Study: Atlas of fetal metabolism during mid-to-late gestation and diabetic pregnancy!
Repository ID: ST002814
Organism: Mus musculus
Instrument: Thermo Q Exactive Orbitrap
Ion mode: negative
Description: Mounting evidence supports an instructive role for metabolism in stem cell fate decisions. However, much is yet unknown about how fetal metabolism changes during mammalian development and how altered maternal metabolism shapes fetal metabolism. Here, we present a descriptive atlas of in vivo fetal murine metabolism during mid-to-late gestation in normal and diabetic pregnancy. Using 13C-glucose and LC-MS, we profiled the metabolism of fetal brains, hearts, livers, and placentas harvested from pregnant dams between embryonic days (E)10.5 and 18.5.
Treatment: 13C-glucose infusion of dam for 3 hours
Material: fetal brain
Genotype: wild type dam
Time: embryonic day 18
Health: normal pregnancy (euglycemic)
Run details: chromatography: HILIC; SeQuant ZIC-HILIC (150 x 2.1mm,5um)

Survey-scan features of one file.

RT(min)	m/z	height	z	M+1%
9.96	143.9138	6.9e4	-	-
9.96	194.9042	6.9e4	-	-
9.96	727.1300	6.8e4	-	-
9.96	307.0952	6.2e4	-	-
9.96	444.1000	6.1e4	-	-
9.96	706.0985	6.1e4	-	-
9.96	75.7705	5.5e4	-	-
9.96	514.1682	4.8e4	-	-
9.96	521.0175	4.4e4	-	-
9.96	94.9913	4.2e4	-	-
9.96	156.0284	4.2e4	-	-
9.96	459.0632	4.0e4	-	-
9.96	401.0798	3.4e4	-	-
9.96	341.0283	3.2e4	-	-
9.96	226.0339	3.0e4	-	-
9.96	155.0438	3.0e4	-	-
9.96	341.0373	3.0e4	-	-
9.96	381.0589	2.2e4	-	-
9.96	423.0274	2.1e4	-	-
9.96	505.0742	1.9e4	-	-
9.96	322.0426	1.7e4	-	-
10.02	303.0959	1.2e5	-	-
10.02	168.9795	7.6e4	-	-
10.02	187.9939	6.7e4	-	-
10.02	182.9365	5.3e4	-	-
10.02	338.0644	3.8e4	-	-
10.02	303.1535	3.5e4	-	-
10.02	156.0649	2.4e4	-	-
10.02	330.0211	2.2e4	-	-
10.02	195.0063	2.1e4	-	-
10.02	169.1215	1.4e4	-	-
10.07	593.1555	7.2e4	-	-
10.07	387.0428	4.5e4	-	-
10.07	211.9950	2.6e4	-	-
10.07	182.9797	2.4e4	-	-
10.07	499.9847	1.9e4	-	-
10.07	213.0767	1.9e4	-	-
10.07	423.9909	1.8e4	-	-
10.07	188.0912	9.7e3	-	-
10.12	569.5486	4.9e4	2	58
10.12	333.0265	2.3e4	-	-
10.12	144.0285	2.0e4	-	-
10.12	254.2476	1.1e4	-	-
10.12	107.0485	1.1e4	-	-
10.17	271.0558	1.2e5	1	13
10.17	731.0996	1.0e5	1	28
10.17	667.0610	9.5e4	1	41
10.17	306.0656	6.3e4	2	31
10.17	655.1068	6.3e4	1	27
10.17	298.0229	5.6e4	-	-
10.17	318.0924	5.0e4	-	-
10.17	380.0131	4.6e4	-	-
10.17	649.0923	4.0e4	-	-
10.17	259.0117	3.9e4	-	-
10.17	393.0772	3.6e4	-	-
10.17	753.0802	3.2e4	-	-
10.17	306.5722	3.1e4	-	-
10.17	822.2284	3.0e4	-	-
10.17	329.0264	2.1e4	-	-
10.17	580.5386	2.0e4	-	-
10.17	829.0743	1.9e4	-	-
10.17	618.5355	1.9e4	2	80
10.17	70.3481	1.6e4	-	-
10.17	807.0935	1.6e4	-	-
10.17	152.7866	1.3e4	-	-
10.17	172.0962	1.2e4	-	-
10.23	588.0717	1.9e5	1	19
10.23	254.9803	9.0e4	-	-
10.23	744.0799	7.7e4	1	33
10.23	275.0869	4.9e4	-	-
10.23	371.5363	4.4e4	-	-
10.23	293.5326	3.2e4	-	-
10.23	267.0371	2.4e4	-	-
10.23	200.9846	1.7e4	-	-
10.23	319.0766	1.3e4	-	-
10.28	175.9969	1.4e5	-	-
10.28	204.9973	8.5e4	-	-
10.28	610.1096	5.9e4	-	-
10.28	201.1341	5.6e4	-	-
10.28	210.9707	4.9e4	-	-
10.28	356.3853	3.8e4	-	-
10.28	374.9843	3.4e4	-	-
10.28	288.9483	3.2e4	-	-
10.28	714.2406	3.2e4	-	-
10.28	554.1197	2.4e4	-	-
10.34	351.0550	7.3e4	-	-
10.34	300.0378	4.7e4	-	-
10.34	94.9913	4.6e4	-	-
10.34	262.9519	4.3e4	-	-
10.34	186.9634	4.2e4	-	-
10.34	365.0342	2.8e4	-	-
10.34	118.9968	2.7e4	-	-
10.34	184.0596	2.7e4	-	-
10.34	546.0715	1.5e4	-	-
10.34	281.0136	1.5e4	-	-
10.34	228.9197	1.5e4	-	-
10.34	216.9798	1.2e4	-	-
10.34	465.9801	1.1e4	-	-
10.39	247.0557	1.8e5	-	-
10.39	246.0605	1.7e5	-	-
10.39	401.0481	1.2e5	-	-
10.39	244.9511	4.7e4	-	-
10.39	313.0025	4.6e4	-	-
10.39	169.9835	3.7e4	-	-
10.39	229.0451	3.7e4	-	-
10.39	96.9633	2.1e4	-	-
10.39	274.0556	1.9e4	-	-
10.39	390.9793	1.5e4	-	-
10.39	116.9812	1.4e4	-	-
10.39	232.8914	1.1e4	-	-
10.45	264.9412	1.3e5	-	-
10.45	196.9215	1.3e5	-	-
10.45	344.0275	1.1e5	-	-
10.45	216.9173	1.1e5	-	-
10.45	288.9857	1.0e5	-	-
10.45	252.9133	1.0e5	-	-
10.45	308.0464	8.8e4	-	-
10.45	282.9516	7.3e4	-	-
10.45	158.9327	6.7e4	-	-
10.45	348.9006	5.9e4	-	-
10.45	395.0855	5.1e4	-	-
10.45	404.0409	5.1e4	-	-
10.45	238.8996	3.7e4	-	-
10.45	272.9130	3.7e4	-	-
10.45	136.9382	3.6e4	-	-
10.45	306.9962	3.6e4	-	-
10.45	254.9026	3.5e4	-	-
10.45	97.9578	3.2e4	-	-
10.45	196.9309	2.9e4	-	-
10.45	272.9206	2.8e4	-	-
10.45	232.8820	2.8e4	-	-
10.45	152.9158	2.6e4	-	-
10.45	228.0497	2.5e4	-	-
10.45	224.9047	2.3e4	-	-
10.45	176.9313	2.2e4	-	-
10.45	79.9553	2.0e4	-	-
10.45	298.0350	2.0e4	-	-
10.45	339.0247	1.6e4	-	-
10.45	134.9142	1.6e4	-	-
10.45	180.9410	1.5e4	-	-
10.45	298.0443	1.4e4	-	-
10.45	312.0063	1.4e4	-	-
10.45	189.0389	1.1e4	-	-
10.45	336.8760	1.1e4	-	-
10.51	254.9897	4.2e4	-	-
10.51	314.8942	2.2e4	-	-
10.57	275.0160	6.9e4	1	19
10.57	336.0143	4.1e4	-	-
10.57	273.0003	2.2e4	-	-
10.63	183.0291	4.6e4	-	-
10.63	624.8849	2.4e4	-	-
10.63	586.0573	1.7e4	-	-
10.63	185.0267	1.6e4	-	-
10.63	161.9920	1.2e4	-	-
10.68	78.9574	1.5e5	-	-
10.68	402.9927	1.5e5	1	10
10.68	463.9967	8.4e4	-	-
10.68	526.9071	7.6e4	1	28
10.68	94.9913	5.4e4	-	-
10.68	463.9825	4.1e4	1	29
10.68	177.0212	3.9e4	-	-
10.68	372.9684	3.8e4	-	-
10.68	220.5032	3.7e4	-	-
10.68	493.9430	3.7e4	-	-
10.68	602.9010	3.6e4	-	-
10.68	192.0110	3.4e4	-	-
10.68	473.4711	3.4e4	-	-
10.68	520.9039	3.1e4	-	-
10.68	362.0489	3.1e4	-	-
10.68	180.5199	2.9e4	-	-
10.68	300.9487	2.8e4	-	-
10.68	290.9661	2.6e4	-	-
10.68	265.4659	2.5e4	-	-
10.68	539.9903	2.2e4	-	-
10.68	191.0547	2.2e4	-	-
10.68	323.0268	1.9e4	-	-
10.68	580.9350	1.9e4	-	-
10.68	240.9753	1.8e4	-	-
10.68	507.9346	1.6e4	-	-
10.68	289.9888	1.6e4	-	-
10.68	542.8851	1.6e4	-	-
10.68	484.4616	1.4e4	-	-
10.68	485.9800	1.4e4	-	-
10.68	542.9266	1.4e4	-	-
10.68	548.8915	1.2e4	-	-
10.68	392.9013	1.1e4	-	-
10.68	226.9525	1.1e4	-	-
10.74	112.0104	2.0e5	-	-
10.74	196.0350	1.7e5	1	11
10.74	130.0209	1.3e5	-	-
10.74	294.9917	1.2e5	-	-
10.74	113.0137	1.1e5	-	-
10.74	604.0665	1.0e5	1	50
10.74	176.0177	1.0e5	-	-
10.74	212.9876	8.9e4	-	-
10.74	131.0242	6.5e4	-	-
10.74	295.9953	5.0e4	-	-
10.74	296.9985	4.9e4	-	-
10.74	252.9583	4.8e4	-	-
10.74	606.0728	3.9e4	-	-
